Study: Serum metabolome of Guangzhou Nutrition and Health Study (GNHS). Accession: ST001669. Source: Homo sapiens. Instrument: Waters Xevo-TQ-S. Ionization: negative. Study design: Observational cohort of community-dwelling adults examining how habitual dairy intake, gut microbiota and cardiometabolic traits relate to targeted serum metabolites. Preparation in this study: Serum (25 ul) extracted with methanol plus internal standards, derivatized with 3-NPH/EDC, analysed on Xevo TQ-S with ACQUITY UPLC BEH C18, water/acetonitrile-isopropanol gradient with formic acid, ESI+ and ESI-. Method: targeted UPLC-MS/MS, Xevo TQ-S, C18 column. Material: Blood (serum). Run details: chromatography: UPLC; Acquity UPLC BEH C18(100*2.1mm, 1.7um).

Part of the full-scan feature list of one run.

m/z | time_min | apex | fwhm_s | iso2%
276.000 | 2.65 | 1.7e3 | 2 | -
237.000 | 2.65 | 4.2e3 | 2 | -
209.900 | 2.68 | 9.9e5 | 4 | -
300.000 | 2.68 | 2.0e4 | 3 | -
307.900 | 2.68 | 1.8e4 | 2 | -
263.000 | 2.70 | 3.5e5 | 5 | -
476.100 | 2.70 | 1.0e4 | 2 | -
179.900 | 2.74 | 1.1e5 | 1 | -
270.000 | 2.77 | 6.6e3 | 1 | -
322.000 | 2.77 | 5.1e3 | 2 | -
251.000 | 2.78 | 3.6e5 | 5 | -
270.000 | 2.80 | 9.8e3 | 1 | -
300.000 | 2.85 | 2.1e4 | 2 | -
209.900 | 2.85 | 4.5e3 | 2 | -
263.000 | 2.87 | 9.8e3 | 2 | -
251.000 | 2.93 | 7.0e3 | 2 | -
